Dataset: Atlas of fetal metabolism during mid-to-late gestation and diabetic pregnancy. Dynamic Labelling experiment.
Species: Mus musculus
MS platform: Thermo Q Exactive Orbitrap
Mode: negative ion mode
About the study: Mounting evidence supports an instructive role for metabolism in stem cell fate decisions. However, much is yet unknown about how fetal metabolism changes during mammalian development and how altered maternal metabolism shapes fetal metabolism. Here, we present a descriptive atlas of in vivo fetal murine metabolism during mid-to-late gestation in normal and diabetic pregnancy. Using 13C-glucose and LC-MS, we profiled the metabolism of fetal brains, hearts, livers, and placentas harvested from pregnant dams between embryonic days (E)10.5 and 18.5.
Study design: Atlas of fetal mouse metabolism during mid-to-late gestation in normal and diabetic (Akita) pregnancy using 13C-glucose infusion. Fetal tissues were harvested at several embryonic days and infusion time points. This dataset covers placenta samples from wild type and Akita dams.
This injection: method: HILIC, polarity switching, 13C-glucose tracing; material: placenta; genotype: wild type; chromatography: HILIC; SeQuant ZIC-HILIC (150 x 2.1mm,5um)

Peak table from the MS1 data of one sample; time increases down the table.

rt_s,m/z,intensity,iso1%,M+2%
1057,250.918,7.4e3,-,-
1061,343.870,2.5e4,-,-
1061,208.934,1.7e4,-,-
1061,296.908,1.4e4,-,-
1061,558.765,1.0e4,-,-
1061,262.919,9.1e3,-,-
1061,302.897,8.4e3,-,-
1064,460.842,1.9e4,-,-
1068,425.852,1.4e4,-,-
1068,125.096,1.1e4,-,-
1068,264.160,8.6e3,-,-
1071,582.783,1.5e4,-,-
1071,598.757,9.6e3,-,-
1071,122.032,9.1e3,-,-
1071,136.890,7.9e3,-,-
1074,360.887,2.3e4,-,-
1074,134.893,2.3e4,-,-
1078,153.091,1.0e4,-,-
1078,140.985,7.5e3,-,-
1081,522.816,1.1e4,-,-
1081,438.864,9.4e3,-,-
1084,221.117,8.1e3,-,-
1088,342.872,3.3e4,-,-
1088,176.894,2.7e4,-,-
1088,116.079,9.1e3,-,-
1091,240.870,4.4e4,-,-
1091,476.818,3.6e4,-,-
1091,236.870,1.7e4,-,-
1091,290.888,1.4e4,-,-
1091,292.891,1.2e4,-,-
1091,135.029,8.5e3,-,-
1095,492.792,1.2e4,-,-
1095,461.159,1.2e4,-,-
1095,177.902,9.7e3,-,-
1098,276.932,1.2e4,-,-
1098,194.895,1.1e4,-,-
1098,141.054,9.0e3,-,-
1098,358.879,8.3e3,-,-
1102,273.883,4.6e4,-,-
1102,238.869,3.4e4,-,-
1102,162.892,1.6e4,-,-
1102,116.923,1.5e4,-,-
1102,138.909,1.4e4,-,-
1102,156.894,1.3e4,-,-
1102,264.160,9.5e3,-,-
1102,125.023,9.2e3,-,-
1105,196.902,6.7e4,-,-
1105,274.880,2.0e4,-,-
1105,210.925,9.5e3,-,-
1105,297.916,7.7e3,-,-
1108,118.926,5.1e4,-,-
1108,116.931,1.5e4,-,-
1108,194.912,1.1e4,-,-
1108,114.935,1.0e4,-,-
1112,385.860,2.7e4,-,-
1112,178.902,2.5e4,-,-
1112,380.861,1.0e4,-,-
1112,118.941,9.8e3,-,-
1112,598.758,8.8e3,-,-
1115,272.883,2.0e5,-,-
1115,392.834,2.7e4,-,-
1115,350.860,1.8e4,-,-
1115,156.920,1.4e4,-,-
1115,160.891,1.3e4,-,-
1115,317.892,8.4e3,-,-
1118,114.933,1.0e5,-,-
1118,192.910,8.7e4,-,-
1118,234.944,7.9e4,-,-
1118,200.956,4.3e4,-,-
1118,442.831,1.7e4,-,-
1118,358.847,1.5e4,-,-
1118,244.874,1.4e4,-,-
1118,122.032,1.2e4,-,-
1118,159.893,1.0e4,-,-
1118,420.854,9.6e3,-,-
1122,194.914,1.3e4,-,-
1122,458.806,1.1e4,-,-
1125,316.892,7.1e4,-,-
1128,416.852,4.1e4,-,-
1128,216.934,2.4e4,-,-
1128,116.931,1.1e4,-,-
1128,125.059,1.1e4,-,-
1128,411.831,1.0e4,-,-
1131,372.892,1.0e4,-,-
1131,227.164,7.5e3,-,-
1135,520.808,2.4e4,-,-
1135,522.816,1.0e4,-,-
1135,152.001,8.5e3,-,-
1138,376.859,1.6e5,-,-
1138,378.856,1.6e4,-,-
1138,367.854,1.1e4,-,-
1138,400.840,1.1e4,-,-
1138,277.900,1.0e4,-,-
1138,558.765,9.6e3,-,-
1141,303.911,1.5e4,-,-
1141,340.867,1.2e4,-,-
1141,356.865,1.2e4,-,-
1141,675.900,9.2e3,-,-
1141,120.044,8.9e3,-,-
1141,325.184,8.6e3,-,-
1148,377.841,1.6e4,-,-
1148,536.782,9.4e3,-,-
1148,114.957,7.5e3,-,-
1148,197.902,7.1e3,-,-
1151,133.990,1.1e4,-,-
1151,432.826,1.1e4,-,-
1151,269.103,9.0e3,-,-
1154,436.826,5.7e4,-,-
1154,337.866,3.0e4,-,-
1154,474.823,9.5e3,-,-
1154,279.906,9.5e3,-,-
1154,97.028,9.4e3,-,-
1154,194.914,9.2e3,-,-
1154,123.007,7.9e3,-,-
1158,569.936,1.5e4,-,-
1158,198.949,8.4e3,-,-
1158,116.933,8.4e3,-,-
1161,414.844,7.6e4,-,-
1161,480.832,9.0e3,-,-
1161,386.181,7.6e3,-,-
1161,140.985,6.7e3,-,-
1164,116.924,9.8e3,-,-
1164,510.875,8.9e3,-,-
1168,312.903,8.6e3,-,-
1171,105.935,1.7e4,-,-
1171,464.811,9.9e3,-,-
1174,260.129,9.0e3,-,-
1174,118.950,7.9e3,-,-
1177,397.837,1.7e4,-,-
1177,434.862,9.1e3,-,-
1181,323.873,1.0e4,-,-
1181,181.061,9.3e3,-,-
1181,192.915,9.0e3,-,-
1181,120.044,8.8e3,-,-
1181,127.014,7.4e3,-,-
1184,338.863,1.7e4,-,-
1188,134.893,2.3e4,-,-
1188,124.050,9.4e3,-,-
1188,116.070,8.0e3,-,-
1188,221.117,7.6e3,-,-
1191,336.867,1.5e5,-,-
1191,276.900,7.1e4,-,-
1191,122.034,2.2e4,-,-
1191,295.911,1.4e4,-,-
1191,523.938,8.7e3,-,-
1191,97.028,8.5e3,-,-
1191,297.916,8.3e3,-,-
1191,114.957,6.8e3,-,-
1194,294.911,1.3e5,-,-
1194,377.859,2.4e4,-,-
1194,173.081,1.1e4,-,-
1194,367.853,1.0e4,-,-
1194,596.764,8.1e3,-,-
1194,197.092,7.9e3,-,-
1194,316.905,7.8e3,-,-
1197,94.982,1.3e4,-,-
1197,496.805,1.2e4,-,-
1197,136.890,1.0e4,-,-
1201,354.878,1.2e5,-,-
1201,116.932,1.1e4,-,-
1201,279.906,8.6e3,-,-
1201,322.893,7.7e3,-,-
1204,359.891,7.5e3,-,-
1207,176.941,9.9e4,-,-
1207,108.020,1.3e4,-,-
1214,415.844,1.5e4,-,-
1214,652.759,1.4e4,-,-
1214,272.929,1.3e4,-,-
1217,183.102,1.1e4,-,-
1217,394.859,9.7e3,-,-
1217,194.914,8.2e3,-,-
1217,181.061,7.2e3,-,-
1220,208.934,1.8e4,-,-
1220,449.870,1.0e4,-,-
1224,296.874,3.4e4,-,-
1224,108.020,1.2e4,-,-
1224,536.782,1.1e4,-,-
1224,122.032,9.9e3,-,-
1224,146.986,8.7e3,-,-
1224,548.828,8.3e3,-,-
1227,484.878,1.2e4,-,-
1230,292.874,1.3e4,-,-
1230,252.951,1.2e4,-,-
1230,570.810,1.1e4,-,-
1230,358.879,1.0e4,-,-
1230,139.974,8.8e3,-,-
1230,177.902,8.0e3,-,-
1230,194.914,7.9e3,-,-
1230,171.076,7.3e3,-,-
1234,352.841,2.0e4,-,-
1234,430.818,1.2e4,-,-
1234,147.029,1.2e4,-,-
1234,333.895,9.3e3,-,-
1234,152.001,8.9e3,-,-
1234,518.817,8.3e3,-,-
1237,358.891,1.1e4,-,-
1237,94.982,1.1e4,-,-
1240,94.028,1.2e4,-,-
1240,150.001,8.8e3,-,-
1240,158.081,8.2e3,-,-
1240,135.029,7.9e3,-,-
1243,196.948,9.7e3,-,-
1243,474.823,9.5e3,-,-
1243,264.160,9.4e3,-,-
1243,94.989,6.9e3,-,-
1247,220.948,1.5e4,-,-
1250,310.885,1.7e4,-,-
1250,292.903,9.1e3,-,-
1253,118.008,9.8e4,-,-
1253,483.946,1.2e4,-,-
1256,469.977,2.0e4,-,-
1256,386.847,1.3e4,-,-
1256,224.082,1.0e4,-,-
1256,316.905,8.9e3,-,-
1256,536.798,8.0e3,-,-
1256,434.862,7.9e3,-,-
1256,221.081,7.5e3,-,-
1260,436.839,1.1e4,-,-
1260,356.875,1.1e4,-,-
1260,340.908,1.0e4,-,-
1260,306.884,8.4e3,-,-
1260,162.066,8.2e3,-,-
1263,134.984,5.1e4,-,-
1263,347.858,1.3e4,-,-
1263,195.951,1.3e4,-,-
1263,574.782,1.2e4,-,-
1263,448.837,1.1e4,-,-
1263,272.941,1.0e4,-,-
1263,125.023,9.1e3,-,-
1266,294.923,2.4e4,-,-
1266,464.811,8.3e3,-,-
1266,116.070,7.5e3,-,-
1270,343.870,1.0e4,-,-
1270,94.995,7.8e3,-,-
1270,596.763,7.8e3,-,-
1270,636.783,7.1e3,-,-
1270,194.914,6.9e3,-,-
1273,96.996,1.5e4,-,-
1273,514.816,1.4e4,-,-
1276,432.826,1.0e4,-,-
1279,256.915,3.2e4,-,-
1279,414.857,2.4e4,-,-
1279,366.850,1.8e4,-,-
1279,354.890,1.7e4,-,-
1279,592.793,9.5e3,-,-
1279,160.050,8.9e3,-,-
1279,146.986,8.6e3,-,-
1279,336.879,7.2e3,-,-
1283,255.918,4.2e4,-,-
1283,492.834,2.9e4,-,-
1283,380.874,8.7e3,-,-
1283,200.173,7.5e3,-,-
1289,105.935,1.1e4,-,-
1289,120.988,8.6e3,-,-
1289,196.948,7.6e3,-,-
1289,158.907,7.6e3,-,-
1292,198.948,1.2e4,-,-
1292,489.862,9.9e3,-,-
1292,162.066,8.2e3,-,-
1296,133.013,1.2e4,-,-
1299,252.944,3.6e4,-,-
1299,526.847,2.4e4,-,-
1299,173.969,1.6e4,-,-
1299,116.078,1.0e4,-,-
1302,392.862,8.2e4,-,-
1302,332.896,6.0e4,15,-
1302,251.947,5.8e4,-,-
1302,370.893,4.5e4,-,-
1302,410.885,3.0e4,-,-
1302,330.859,2.8e4,-,-
1302,214.926,2.6e4,-,-
1302,630.777,2.4e4,-,-
1302,162.956,2.0e4,-,-
1302,662.827,1.5e4,-,-
1302,197.092,9.5e3,-,-
1302,492.861,9.4e3,-,-
1302,125.059,9.1e3,-,-
1305,292.916,7.4e4,-,-
1305,488.862,3.9e4,-,-
1305,354.902,2.3e4,-,-
1305,214.938,1.4e4,-,-
1305,334.884,1.2e4,-,-
1305,260.129,8.1e3,-,-
1309,191.019,1.3e5,8,-
1309,310.914,5.5e4,-,-
1309,111.007,3.0e4,-,-
1309,552.800,2.5e4,-,-
1309,484.878,2.4e4,-,-
1309,432.854,1.4e4,-,-
1309,212.974,1.3e4,-,-
1309,94.008,1.1e4,-,-
1309,458.851,1.0e4,-,-
1309,352.895,9.2e3,-,-
1309,293.915,8.8e3,-,-
1309,607.921,7.8e3,-,-
1312,232.936,1.6e5,-,-
1312,315.885,5.2e4,-,-
1312,566.839,4.1e4,29,22
1312,370.851,2.4e4,-,-
1312,136.948,2.3e4,-,-
1312,470.852,2.1e4,-,-
1312,166.046,1.5e4,-,-
1312,644.816,1.3e4,-,-
1312,548.829,1.2e4,-,-
1312,118.941,1.0e4,-,-
1312,280.915,8.9e3,-,-
1312,292.891,8.8e3,-,-
1315,448.870,5.5e4,21,-
1315,155.958,2.5e4,-,-
1315,198.966,2.0e4,-,-
1315,233.936,1.8e4,-,-
1315,276.943,1.6e4,-,-
1315,412.861,1.5e4,-,-
1315,366.047,1.5e4,-,-
1315,156.955,1.3e4,-,-
1315,182.930,9.6e3,-,-
1315,518.818,7.6e3,-,-
1315,584.849,7.0e3,-,-
1318,352.882,4.2e4,-,-
1318,316.882,3.2e4,-,-
1318,270.893,3.2e4,-,-
1318,430.859,2.8e4,-,-
1318,276.925,2.4e4,-,-
1318,288.070,2.3e4,-,-
1318,374.852,1.4e4,-,-
1318,210.925,1.3e4,-,-
1318,312.903,1.2e4,-,-
1318,444.024,1.1e4,-,-
1318,131.070,1.0e4,-,-
1318,314.910,9.2e3,-,-
1318,253.086,8.7e3,-,-
1318,259.920,8.6e3,-,-
1318,269.103,8.1e3,-,-
1318,281.267,7.7e3,-,-
1322,158.907,6.6e3,-,-
1325,232.949,5.5e4,-,-
1325,393.862,1.8e4,-,-
1325,274.892,1.3e4,-,-
1325,276.932,9.5e3,-,-
1325,386.181,8.3e3,-,-
1325,306.080,7.5e3,-,-
1325,156.963,7.2e3,-,-
1328,292.903,1.1e4,-,-
1328,172.982,9.4e3,-,-
1331,154.971,1.1e5,-,-
1331,215.055,8.7e3,-,-
1335,388.029,1.7e4,-,-
1335,314.897,1.4e4,-,-
1335,192.915,1.1e4,-,-
1335,154.050,7.7e3,-,-
1338,392.875,2.7e4,-,-
1338,174.966,1.1e4,-,-
1338,442.831,9.1e3,-,-
1338,116.070,8.6e3,-,-
1338,221.081,8.5e3,-,-
1338,141.001,7.9e3,-,-
1338,211.133,7.6e3,-,-
1341,194.964,3.7e4,-,-
1341,447.995,3.4e4,-,-
1341,274.918,1.3e4,-,-
1341,436.839,1.0e4,-,-
1341,356.864,8.8e3,-,-
1341,374.877,8.1e3,-,-
1341,274.937,8.1e3,-,-
1341,146.986,7.1e3,-,-
1345,254.931,4.6e4,-,-
1345,116.034,1.2e4,-,-
1345,332.867,9.9e3,-,-
1345,122.032,8.9e3,-,-
1345,325.893,7.9e3,-,-
1348,332.908,2.9e4,-,-
1348,234.956,2.0e4,-,-
1348,474.823,1.2e4,-,-
1348,117.054,1.1e4,-,-
1348,144.065,7.1e3,-,-
1351,592.793,7.9e3,-,-
1354,194.951,2.0e5,-,-
1354,256.923,1.0e4,-,-
1354,250.918,9.8e3,-,-
1354,71.012,9.3e3,-,-
1354,306.921,9.2e3,-,-
1354,196.948,8.0e3,-,-
1361,114.950,3.0e4,-,-
1361,262.144,1.3e4,-,-
1367,213.149,8.3e3,-,-
1371,110.071,2.3e4,-,-
1374,108.019,2.1e4,-,-
1374,140.045,2.0e4,-,-
1374,400.867,1.9e4,-,-
1374,141.029,1.4e4,-,-
1374,154.061,1.1e4,-,-
1377,312.011,1.1e5,-,-
1377,122.035,6.4e4,-,-
1377,134.972,5.6e4,-,-
1377,125.034,5.2e4,-,-
1377,290.029,5.1e4,-,-
1377,156.954,3.8e4,-,-
1377,417.974,3.6e4,-,-
1377,272.018,3.5e4,-,-
1377,119.024,3.0e4,-,-
